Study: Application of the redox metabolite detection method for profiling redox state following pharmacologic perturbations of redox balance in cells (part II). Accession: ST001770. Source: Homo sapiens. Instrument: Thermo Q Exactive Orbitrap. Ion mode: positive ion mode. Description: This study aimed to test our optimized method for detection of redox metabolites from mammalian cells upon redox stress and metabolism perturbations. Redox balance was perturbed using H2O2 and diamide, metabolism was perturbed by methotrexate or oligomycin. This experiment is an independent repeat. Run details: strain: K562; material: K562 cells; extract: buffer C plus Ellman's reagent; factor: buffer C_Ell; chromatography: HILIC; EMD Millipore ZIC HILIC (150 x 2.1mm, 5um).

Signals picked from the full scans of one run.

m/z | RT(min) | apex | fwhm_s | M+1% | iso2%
131.047 | 9.23 | 1.2e6 | 17 | - | -
147.028 | 9.23 | 9.4e5 | 15 | - | -
485.070 | 9.23 | 4.4e5 | 9 | - | -
147.095 | 9.23 | 4.3e5 | 17 | - | -
235.041 | 9.23 | 3.9e5 | 11 | - | -
85.052 | 9.23 | 3.0e5 | 15 | - | -
119.085 | 9.23 | 2.2e5 | 11 | - | -
433.330 | 9.23 | 1.9e5 | 15 | - | -
108.011 | 9.27 | 9.2e5 | 15 | - | -
127.019 | 9.27 | 3.9e5 | 15 | - | -
708.128 | 9.27 | 3.2e5 | 19 | - | -
130.059 | 9.27 | 3.0e5 | 17 | - | -
583.114 | 9.27 | 2.9e5 | 19 | - | -
126.059 | 9.27 | 2.1e5 | 9 | - | -
344.065 | 9.27 | 2.1e5 | 13 | - | -
75.100 | 9.27 | 2.0e5 | 11 | - | -
633.118 | 9.30 | 1.2e6 | 11 | - | -
376.050 | 9.30 | 1.1e6 | 13 | - | -
258.075 | 9.30 | 1.1e6 | 11 | - | -
626.079 | 9.30 | 1.0e6 | 13 | - | -
127.021 | 9.30 | 9.5e5 | 11 | - | -
758.132 | 9.30 | 8.0e5 | 11 | - | -
143.048 | 9.30 | 6.9e5 | 13 | - | -
383.089 | 9.30 | 5.6e5 | 9 | - | -
85.028 | 9.30 | 5.5e5 | 34 | - | -
883.145 | 9.30 | 4.7e5 | 9 | - | -
179.043 | 9.30 | 4.2e5 | 15 | - | -
503.061 | 9.30 | 3.9e5 | 9 | - | -
458.100 | 9.30 | 3.5e5 | 24 | - | -
628.075 | 9.30 | 2.9e5 | 11 | - | -
774.075 | 9.30 | 2.7e5 | 17 | - | -
88.039 | 9.34 | 9.7e5 | 26 | - | -
133.066 | 9.34 | 6.9e5 | 13 | - | -
126.017 | 9.34 | 5.1e5 | 13 | - | -
751.093 | 9.34 | 4.7e5 | 13 | - | -
775.071 | 9.34 | 4.3e5 | 15 | - | -
323.144 | 9.34 | 3.6e5 | 13 | - | -
133.054 | 9.34 | 3.2e5 | 11 | - | -
249.184 | 9.34 | 2.8e5 | 19 | - | -
360.149 | 9.34 | 2.5e5 | 19 | - | -
